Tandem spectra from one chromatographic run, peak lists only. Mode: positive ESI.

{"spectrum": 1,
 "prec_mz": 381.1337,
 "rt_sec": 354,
 "data": {"143.004": 100,"361.178": 98,"259.091": 93,"212.098": 84,"311.075": 80,"165.089": 79,"123.044": 70,"281.218": 66,"138.134": 62,"361.117": 62,"362.227": 59,"279.149": 57,"379.291": 56,"311.126": 54,"379.237": 51,"374.766": 49,"314.137": 48,"379.117": 44,"171.023": 38,"313.242": 31,"166.853": 25,"377.676": 20}}

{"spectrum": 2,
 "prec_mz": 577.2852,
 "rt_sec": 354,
 "data": {"311.125": 100,"337.106": 65,"319.226": 18,"343.228": 17,"277.168": 14,"320.220": 13,"528.170": 13,"133.095": 13,"311.996": 13,"464.236": 13,"135.862": 13,"339.111": 13,"369.219": 13,"422.244": 12,"273.159": 12,"329.135": 12,"305.188": 12,"522.322": 12,"167.108": 11,"195.093": 11,"267.159": 11,"351.216": 11,"367.263": 11,"397.224": 11,"429.180": 11,"338.095": 11,"390.226": 10,"447.278": 10,"574.331": 10,"312.133": 10,"539.344": 10,"293.215": 10,"305.157": 10,"447.089": 10,"561.400": 10,"348.216": 9}}

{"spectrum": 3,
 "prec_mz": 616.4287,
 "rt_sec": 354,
 "data": {"302.302": 100,"303.302": 37,"255.128": 24,"125.062": 24,"122.919": 23,"329.139": 23,"137.095": 22,"325.132": 22,"284.296": 22,"445.306": 20,"431.281": 20,"327.080": 19,"503.272": 19,"246.089": 19,"337.106": 19,"602.362": 19,"599.322": 19,"201.164": 18,"370.229": 18,"425.247": 18,"579.320": 18,"524.321": 18,"359.217": 17,"276.207": 16,"429.250": 16,"585.386": 16,"608.969": 16,"614.177": 16,"131.080": 16,"369.226": 16,"460.222": 16,"104.005": 16,"283.018": 16,"351.169": 16,"533.324": 16,"567.306": 16}}

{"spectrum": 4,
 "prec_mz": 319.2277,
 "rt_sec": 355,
 "data": {"301.207": 100,"317.322": 91,"317.216": 64,"167.136": 56,"127.981": 54,"281.228": 54,"317.240": 51,"280.219": 49,"271.218": 48,"259.864": 47,"139.148": 46,"197.189": 44,"283.184": 43,"304.282": 42,"90.861": 41,"176.060": 38,"296.102": 37,"316.877": 35,"282.819": 19,"218.899": 12}}

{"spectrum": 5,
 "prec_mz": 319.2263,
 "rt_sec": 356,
 "data": {"319.224": 100,"317.317": 66,"280.229": 31,"317.210": 29,"317.132": 23,"227.183": 21,"282.274": 18,"150.065": 18,"268.176": 18,"316.328": 16,"271.206": 15,"281.224": 14,"220.862": 12,"220.055": 5}}

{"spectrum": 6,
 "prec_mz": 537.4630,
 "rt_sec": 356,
 "data": {"280.224": 100,"506.192": 21,"341.126": 21,"524.126": 20,"535.319": 20,"183.139": 18,"519.330": 18,"281.135": 17,"317.164": 16,"293.083": 15,"339.243": 15,"493.263": 15,"504.367": 15,"517.277": 15,"107.091": 14,"227.128": 14,"281.221": 14,"105.071": 14,"281.171": 14,"293.168": 14,"408.369": 14,"421.268": 14,"248.063": 14,"314.331": 14,"277.171": 13,"338.155": 13,"192.105": 13,"337.021": 13,"282.123": 13,"314.917": 12,"481.299": 12,"535.782": 12,"369.242": 12,"419.109": 12,"443.348": 11,"478.309": 11}}

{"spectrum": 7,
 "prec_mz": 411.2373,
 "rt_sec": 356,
 "data": {"411.235": 100,"409.210": 18,"242.034": 10,"408.325": 9,"311.121": 9,"330.158": 8,"123.084": 8,"389.185": 7,"117.061": 7,"196.095": 7,"323.212": 7,"373.269": 7,"205.115": 6,"360.260": 6,"394.820": 6,"138.895": 6,"319.156": 6,"367.183": 6,"368.099": 6,"391.293": 6,"370.203": 5,"202.102": 5,"393.287": 5,"409.256": 5,"185.092": 5,"248.063": 5,"265.078": 5,"409.383": 5,"276.201": 4,"290.136": 4,"409.440": 4,"390.120": 4,"239.838": 4,"375.279": 3,"281.722": 3}}

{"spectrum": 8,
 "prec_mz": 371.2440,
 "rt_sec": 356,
 "data": {"371.241": 100,"189.113": 28,"369.269": 25,"125.100": 23,"312.179": 23,"109.098": 21,"181.162": 20,"271.265": 20,"297.718": 20,"333.337": 20,"351.015": 19,"296.144": 19,"331.208": 19,"207.084": 19,"369.348": 19,"227.123": 18,"341.291": 18,"184.051": 17,"280.194": 16,"311.127": 16,"104.910": 14,"255.233": 13,"263.244": 13,"165.018": 12,"212.107": 12,"369.078": 11,"262.115": 11,"190.006": 8}}

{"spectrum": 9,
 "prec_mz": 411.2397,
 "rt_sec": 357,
 "data": {"108.049": 100,"311.125": 91,"409.215": 91,"135.080": 87,"153.057": 80,"161.972": 80,"253.145": 78,"354.103": 78,"83.981": 76,"409.178": 75,"271.206": 73,"297.842": 69,"253.110": 67,"137.135": 65,"319.220": 65,"368.210": 65,"389.842": 65,"219.079": 64,"364.162": 62,"409.351": 62,"283.154": 60,"228.115": 58,"249.781": 56,"318.197": 56,"393.280": 56,"373.092": 45,"408.361": 35,"99.993": 31,"169.116": 31,"249.020": 29,"371.226": 25,"182.128": 15}}

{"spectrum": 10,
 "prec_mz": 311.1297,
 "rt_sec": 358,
 "data": {"296.293": 100,"142.938": 23,"266.279": 20,"175.045": 16,"211.149": 16,"78.971": 15,"286.820": 14,"97.062": 13,"293.240": 13,"295.870": 12,"235.124": 11,"263.200": 11,"82.934": 11,"295.230": 11,"272.713": 11,"168.111": 11,"191.108": 10,"297.306": 10,"218.185": 9,"278.273": 9,"194.122": 9,"227.067": 8,"257.068": 7,"309.226": 7,"292.198": 7,"297.001": 4}}

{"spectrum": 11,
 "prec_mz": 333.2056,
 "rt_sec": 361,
 "data": {"331.187": 100,"315.195": 69,"330.203": 60,"169.054": 54,"331.209": 53,"85.096": 51,"149.063": 49,"173.131": 48,"301.153": 47,"286.130": 42,"273.154": 40,"230.100": 35,"331.241": 34,"295.050": 31,"328.999": 17,"255.749": 7}}

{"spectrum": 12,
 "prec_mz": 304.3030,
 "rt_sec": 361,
 "data": {"304.298": 100,"263.788": 37,"302.307": 33,"260.945": 29,"160.098": 28,"212.236": 28,"287.165": 28,"284.281": 25,"302.200": 23,"141.024": 22,"137.007": 21,"181.157": 21,"189.001": 19,"193.155": 17,"285.148": 12,"293.343": 12,"285.262": 9}}

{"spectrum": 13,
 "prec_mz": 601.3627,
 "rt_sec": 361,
 "data": {"601.355": 100,"397.219": 53,"583.358": 51,"227.136": 50,"365.126": 42,"171.110": 40,"116.855": 38,"245.924": 38,"413.250": 38,"598.911": 38,"229.138": 37,"419.201": 37,"215.095": 35,"585.339": 33,"598.295": 32,"213.171": 32,"395.245": 32,"125.092": 30,"343.119": 30,"376.283": 30,"473.231": 30,"573.278": 30,"587.355": 30,"163.145": 29,"305.193": 29,"319.225": 29,"321.180": 29,"399.224": 29,"404.875": 29,"565.390": 29,"245.135": 29,"387.163": 29,"599.377": 29,"337.278": 28,"338.163": 28,"454.172": 28}}

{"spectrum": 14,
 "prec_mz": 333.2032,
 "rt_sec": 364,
 "data": {"333.201": 100,"149.055": 26,"265.187": 20,"267.148": 18,"315.244": 17,"291.152": 16,"297.149": 16,"261.189": 15,"331.158": 14,"249.191": 12,"166.035": 12,"219.127": 12,"293.172": 11,"275.009": 10,"277.736": 10,"314.075": 9,"271.200": 7}}

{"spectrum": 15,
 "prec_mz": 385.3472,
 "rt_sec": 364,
 "data": {"385.346": 100,"383.345": 33,"364.186": 31,"355.191": 30,"383.271": 29,"164.919": 28,"193.086": 28,"235.210": 26,"327.269": 26,"322.294": 25,"191.144": 23,"276.156": 23,"365.239": 23,"300.884": 21,"366.819": 21,"109.100": 20,"241.144": 20,"304.127": 20,"383.168": 20,"346.423": 19,"275.181": 18,"287.074": 17,"292.270": 17,"365.338": 14,"381.743": 13,"300.190": 9,"228.142": 9,"269.254": 7,"366.000": 7,"370.331": 6,"118.054": 4}}

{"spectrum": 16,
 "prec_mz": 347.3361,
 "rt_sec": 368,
 "data": {"347.335": 100,"327.247": 25,"288.921": 16,"307.263": 16,"297.942": 15,"142.173": 14,"336.171": 13,"328.319": 13,"256.150": 12,"298.307": 12,"235.127": 12,"316.868": 12,"329.321": 12,"165.075": 12,"262.997": 12,"311.200": 12,"237.222": 11,"257.314": 11,"345.238": 11,"305.249": 10,"310.310": 10,"208.172": 10,"300.310": 10,"212.087": 10,"266.280": 10,"280.879": 10,"327.287": 9,"330.322": 9,"332.216": 9}}

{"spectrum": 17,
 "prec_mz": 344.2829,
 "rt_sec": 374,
 "data": {"342.357": 100,"298.298": 27,"297.300": 24,"233.113": 23,"322.887": 23,"341.360": 20,"163.073": 18,"227.127": 18,"282.833": 17,"296.289": 17,"105.039": 17,"310.217": 17,"179.111": 16,"136.069": 14,"145.104": 14,"148.956": 13,"313.091": 13,"156.151": 12,"299.163": 12,"302.937": 12,"163.093": 12,"185.011": 12,"302.158": 12,"232.853": 12,"342.105": 12,"106.051": 11,"190.064": 11,"235.200": 11,"307.077": 11,"175.203": 9,"192.912": 5,"298.801": 5}}

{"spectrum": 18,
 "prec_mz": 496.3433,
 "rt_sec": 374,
 "data": {"496.336": 100,"184.072": 28,"327.182": 18,"76.894": 17,"124.996": 17,"207.139": 16,"226.953": 16,"433.137": 16,"166.060": 16,"184.102": 15,"358.152": 14,"236.147": 14,"153.087": 13,"385.238": 13,"493.396": 13,"193.186": 13,"396.738": 13,"490.712": 13,"104.105": 12,"165.082": 12,"209.155": 12,"438.188": 12,"449.379": 12,"455.339": 12,"494.284": 11,"492.870": 11,"421.150": 11,"494.343": 11,"337.270": 10,"134.948": 9,"493.255": 9,"126.860": 9,"263.132": 9,"493.954": 8,"293.066": 7,"461.300": 7}}

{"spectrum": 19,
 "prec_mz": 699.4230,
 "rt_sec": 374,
 "data": {"697.429": 100,"699.427": 56,"696.371": 48,"205.005": 37,"365.128": 36,"598.360": 36,"281.205": 35,"313.088": 31,"626.881": 31,"414.255": 29,"485.278": 29,"696.432": 29,"191.100": 28,"439.331": 28,"290.177": 28,"342.241": 28,"493.127": 28,"639.331": 28,"199.119": 27,"617.296": 27,"695.488": 27,"657.229": 27,"353.171": 26,"377.260": 26,"448.261": 26,"696.244": 26,"696.466": 26,"387.225": 25,"492.332": 25,"284.160": 25,"185.038": 24,"275.200": 24,"301.163": 24,"446.990": 24,"545.808": 24,"697.388": 24}}

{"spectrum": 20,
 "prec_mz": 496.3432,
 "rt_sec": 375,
 "data": {"496.337": 100,"494.273": 21,"255.297": 20,"258.107": 19,"174.935": 18,"184.076": 18,"437.106": 18,"326.071": 17,"131.092": 17,"145.100": 17,"494.326": 16,"104.105": 15,"124.997": 14,"157.982": 14,"183.822": 14,"267.148": 14,"363.252": 14,"387.237": 14,"155.111": 13,"183.800": 13,"479.336": 13,"291.192": 12,"302.982": 12,"143.105": 12,"277.997": 12,"313.278": 12,"456.274": 12,"337.106": 11,"373.274": 11,"195.019": 11,"320.171": 11,"407.727": 11,"492.116": 11,"373.181": 10,"377.117": 10,"456.176": 10}}

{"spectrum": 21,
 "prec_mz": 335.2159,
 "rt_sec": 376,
 "data": {"335.219": 100,"226.126": 64,"307.154": 59,"333.229": 58,"320.014": 53,"333.191": 53,"151.060": 50,"333.152": 50,"332.307": 46,"273.187": 44,"290.184": 44,"260.977": 42,"153.149": 41,"316.336": 38,"151.111": 36,"179.103": 36,"143.105": 35,"333.159": 27,"301.118": 21,"244.817": 18,"317.176": 18}}

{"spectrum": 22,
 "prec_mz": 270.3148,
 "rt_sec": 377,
 "data": {"270.318": 100,"253.210": 39,"225.214": 29,"150.144": 26,"268.199": 25,"233.138": 24,"183.136": 24,"249.885": 24,"95.085": 22,"254.223": 22,"141.126": 21,"268.068": 20,"125.095": 19,"251.201": 19,"268.156": 18,"254.201": 18,"240.149": 16,"252.247": 16,"265.802": 16,"128.947": 14,"135.112": 10,"235.194": 9,"245.072": 5}}

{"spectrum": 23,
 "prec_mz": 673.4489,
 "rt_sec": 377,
 "data": {"671.456": 100,"368.233": 24,"165.095": 24,"137.125": 23,"347.171": 23,"356.173": 22,"389.221": 22,"312.331": 21,"337.104": 21,"541.325": 20,"641.421": 20,"121.103": 20,"277.171": 19,"270.109": 19,"400.234": 19,"420.301": 19,"167.119": 18,"350.311": 18,"463.221": 18,"337.234": 18,"359.207": 17,"201.173": 17,"346.192": 17,"547.199": 17,"246.148": 17,"561.293": 16,"594.330": 16,"431.204": 16,"671.753": 16,"167.065": 15,"343.089": 15,"395.323": 15,"654.349": 15,"305.182": 15,"380.255": 15,"493.131": 15}}

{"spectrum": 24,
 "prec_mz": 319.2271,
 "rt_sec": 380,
 "data": {"212.165": 100,"234.099": 98,"217.952": 92,"316.091": 81,"219.209": 71,"106.069": 63,"181.918": 63,"191.111": 63,"301.212": 63,"313.006": 44,"261.182": 36}}

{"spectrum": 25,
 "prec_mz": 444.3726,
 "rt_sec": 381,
 "data": {"444.367": 100,"166.096": 19,"285.762": 19,"319.135": 18,"234.943": 18,"430.353": 16,"163.070": 16,"257.049": 16,"166.127": 16,"409.315": 15,"261.240": 15,"302.895": 15,"145.049": 14,"144.098": 14,"150.136": 14,"388.142": 14,"365.089": 13,"248.113": 12,"305.213": 12,"441.242": 12,"193.033": 11,"407.059": 11,"362.151": 11,"300.375": 10,"226.944": 10,"428.282": 10,"367.286": 9,"191.058": 9,"305.088": 7,"410.185": 4}}

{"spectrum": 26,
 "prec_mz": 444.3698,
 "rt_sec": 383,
 "data": {"444.364": 100,"188.150": 23,"91.057": 22,"221.182": 22,"105.033": 21,"291.157": 20,"363.250": 20,"105.069": 19,"442.335": 19,"193.016": 16,"128.076": 14,"388.134": 14,"442.284": 13,"268.296": 12,"387.123": 12,"143.977": 12,"363.213": 12,"441.318": 11,"378.362": 9,"409.275": 9,"385.214": 8,"203.957": 8,"361.133": 6,"427.372": 5}}

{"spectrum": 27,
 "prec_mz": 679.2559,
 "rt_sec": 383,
 "data": {"337.103": 100,"365.133": 63,"366.133": 32,"338.109": 29,"647.372": 28,"333.210": 24,"97.097": 22,"315.168": 22,"335.220": 21,"383.127": 21,"548.326": 20,"325.948": 20,"445.248": 20,"226.018": 19,"542.284": 19,"276.313": 19,"677.317": 18,"184.113": 18,"648.273": 18,"218.997": 18,"151.118": 17,"569.361": 17,"260.860": 17,"365.306": 17,"247.139": 16,"297.206": 16,"457.226": 16,"676.403": 16,"677.434": 16,"173.036": 15,"319.149": 15,"495.316": 15,"677.356": 15,"462.959": 14,"470.341": 14,"110.067": 14}}

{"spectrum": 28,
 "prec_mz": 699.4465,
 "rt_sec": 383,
 "data": {"699.441": 100,"365.130": 53,"697.384": 35,"355.148": 33,"697.433": 26,"428.212": 25,"107.953": 25,"237.173": 24,"357.141": 24,"311.185": 23,"652.344": 23,"696.430": 23,"424.911": 22,"205.118": 22,"211.093": 22,"440.348": 22,"688.299": 21,"199.142": 20,"679.456": 20,"179.057": 19,"695.875": 19,"290.146": 18,"360.182": 18,"360.351": 18,"343.228": 17,"354.080": 17,"164.076": 16,"513.315": 16,"564.121": 16,"655.411": 16,"318.776": 16,"430.922": 16,"435.234": 16,"542.075": 16,"484.348": 15,"498.893": 15}}

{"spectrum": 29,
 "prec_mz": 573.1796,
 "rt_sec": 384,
 "data": {"365.131": 100,"571.324": 57,"123.079": 55,"288.832": 53,"543.680": 46,"381.220": 44,"553.287": 43,"150.058": 42,"449.711": 42,"123.115": 41,"538.116": 41,"467.394": 41,"535.358": 41,"381.695": 40,"535.289": 40,"188.935": 39,"260.128": 39,"435.330": 39,"570.331": 39,"357.184": 38,"366.125": 38,"560.897": 38,"106.037": 35,"537.312": 35,"99.040": 34,"389.260": 34,"529.192": 34,"299.234": 32,"554.343": 32,"209.051": 31,"477.965": 31,"267.144": 30,"330.661": 30,"501.693": 30,"511.288": 30}}

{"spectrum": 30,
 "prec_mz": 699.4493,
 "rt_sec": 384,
 "data": {"697.425": 100,"253.126": 76,"93.018": 75,"185.138": 70,"306.073": 70,"365.133": 70,"163.108": 62,"245.119": 61,"682.440": 61,"357.134": 60,"491.316": 60,"550.878": 60,"220.933": 57,"459.224": 57,"567.800": 57,"226.965": 56,"361.171": 56,"310.157": 55,"127.111": 54,"409.263": 54,"696.450": 54,"430.906": 51,"153.082": 50,"388.220": 49,"697.394": 49,"305.934": 48,"457.200": 48,"473.095": 48,"663.408": 48,"696.375": 48,"580.188": 46,"671.335": 46,"679.358": 46,"450.269": 45,"469.319": 45,"528.313": 45}}

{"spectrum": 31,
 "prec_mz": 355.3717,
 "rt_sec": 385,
 "data": {"313.182": 100,"220.939": 94,"353.249": 92,"155.105": 89,"323.194": 87,"251.006": 83,"353.320": 81,"294.242": 79,"332.302": 79,"338.283": 77,"255.160": 74,"296.294": 74,"310.339": 74,"127.098": 68,"263.248": 68,"258.026": 64,"331.306": 62,"310.306": 57,"295.168": 51,"203.131": 45,"314.748": 30}}

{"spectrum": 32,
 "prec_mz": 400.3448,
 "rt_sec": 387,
 "data": {"400.340": 100,"364.025": 16,"345.274": 13,"361.742": 12,"169.826": 12,"317.221": 12,"277.260": 12,"283.040": 12,"386.473": 12,"157.010": 11,"283.256": 11,"389.162": 11,"316.169": 11,"195.165": 11,"354.256": 10,"243.038": 10,"355.249": 10,"357.142": 10,"109.098": 9,"311.195": 9,"384.339": 9,"394.476": 9,"163.073": 9,"365.131": 9,"292.088": 8,"397.173": 8,"398.308": 8,"144.929": 7,"384.308": 7,"169.922": 7,"345.056": 6}}

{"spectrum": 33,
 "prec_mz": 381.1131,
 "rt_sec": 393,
 "data": {"381.108": 100,"298.251": 26,"310.063": 24,"322.829": 23,"207.168": 22,"245.225": 21,"365.146": 20,"370.050": 20,"379.250": 18,"379.137": 17,"366.273": 15,"195.836": 14,"378.316": 14,"358.687": 13,"131.073": 7}}

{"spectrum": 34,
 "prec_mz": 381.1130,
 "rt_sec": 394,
 "data": {"381.108": 100,"291.236": 40,"341.134": 33,"213.053": 32,"221.072": 32,"379.238": 32,"255.179": 31,"137.132": 24,"313.168": 23,"257.854": 17,"269.269": 17,"269.331": 5}}

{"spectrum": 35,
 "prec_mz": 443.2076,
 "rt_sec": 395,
 "data": {"443.204": 100,"94.994": 11,"156.111": 11,"381.267": 10,"424.337": 9,"171.050": 9,"415.710": 9,"363.248": 9,"375.961": 9,"398.078": 9,"441.259": 9,"363.316": 8,"142.938": 8,"171.099": 8,"383.680": 8,"118.086": 7,"293.788": 7,"238.151": 7,"401.165": 7,"440.173": 7,"257.243": 7,"274.101": 7,"440.273": 7,"276.075": 6,"323.279": 6,"350.180": 6,"357.187": 6,"323.756": 5,"377.147": 5,"427.899": 4,"407.328": 4,"272.903": 3,"297.896": 3,"440.402": 3,"431.939": 3}}

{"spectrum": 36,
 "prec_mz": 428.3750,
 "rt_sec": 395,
 "data": {"428.369": 100,"426.358": 64,"426.402": 23,"426.283": 22,"211.139": 21,"218.102": 21,"226.946": 21,"185.859": 20,"303.203": 19,"387.252": 19,"203.184": 19,"309.368": 18,"95.085": 17,"382.091": 17,"254.242": 16,"309.323": 16,"367.134": 16,"422.817": 16,"276.161": 15,"409.234": 15,"310.293": 14,"346.244": 14,"323.172": 14,"409.121": 14,"229.828": 13,"309.273": 13,"426.172": 12,"411.306": 12,"105.069": 12,"275.345": 10,"349.142": 9,"227.123": 8}}

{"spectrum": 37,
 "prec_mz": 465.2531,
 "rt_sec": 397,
 "data": {"385.290": 100,"386.298": 35,"463.306": 12,"341.732": 9,"289.140": 9,"465.253": 9,"387.296": 8,"357.176": 8,"187.106": 7,"198.766": 7,"209.163": 7,"211.171": 7,"365.142": 7,"405.450": 7,"263.196": 6,"215.944": 6,"205.983": 6,"210.180": 6,"351.216": 6,"385.362": 6,"264.198": 6,"217.142": 6,"320.191": 6,"388.467": 6,"427.323": 6,"423.189": 5,"389.904": 5,"374.719": 5,"149.014": 5,"123.078": 5,"262.196": 4,"381.379": 4,"369.219": 4,"382.196": 4}}

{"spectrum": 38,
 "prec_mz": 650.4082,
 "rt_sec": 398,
 "data": {"365.135": 100,"366.140": 30,"339.152": 12,"340.157": 12,"81.114": 9,"125.001": 9,"557.408": 9,"198.045": 8,"246.148": 8,"574.673": 8,"364.951": 7,"471.347": 7,"611.462": 7,"334.865": 7,"361.220": 7,"166.871": 7,"647.368": 7,"277.068": 7,"556.939": 7,"132.089": 7,"355.129": 7,"170.090": 7,"211.131": 7,"279.192": 6,"351.190": 6,"367.140": 6,"361.802": 6,"214.096": 6,"429.271": 6,"315.193": 6,"599.395": 6,"142.935": 6,"513.323": 6,"337.102": 5,"359.123": 5,"647.413": 5}}

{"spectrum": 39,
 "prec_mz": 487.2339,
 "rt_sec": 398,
 "data": {"487.233": 100,"485.288": 33,"210.836": 28,"445.210": 27,"467.384": 25,"187.101": 19,"247.248": 19,"407.340": 19,"314.285": 18,"275.186": 17,"380.948": 17,"217.130": 17,"277.999": 17,"427.849": 17,"467.268": 17,"155.093": 16,"93.068": 16,"327.278": 16,"86.977": 16,"407.287": 16,"464.231": 16,"231.115": 15,"313.266": 15,"468.337": 15,"309.274": 14,"213.166": 14,"234.032": 14,"301.939": 14,"447.211": 14,"463.207": 13,"310.851": 13,"467.350": 13,"485.399": 13,"453.373": 12,"484.303": 12,"449.284": 11}}

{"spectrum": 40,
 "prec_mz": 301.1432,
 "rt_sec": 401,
 "data": {"263.199": 100,"174.945": 98,"175.116": 94,"279.163": 94,"202.080": 90,"156.104": 88,"275.226": 88,"298.333": 88,"95.081": 86,"109.102": 84,"282.338": 71,"253.072": 65,"285.845": 55,"223.208": 51,"187.068": 39}}

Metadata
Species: Homo sapiens
Mass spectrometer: maXis
Study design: Skin swabs from many body sites of two healthy volunteers were analysed by LC-MS/MS to map the molecular composition of the skin surface in 3D. Beauty products used by the subjects and blanks are also included.
Method: electrospray ionization (positive), C18 reverse phase, maXis Impact
Material: skin swab
Extract: ethanol-water (1:1)
Clinical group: healthy
Title: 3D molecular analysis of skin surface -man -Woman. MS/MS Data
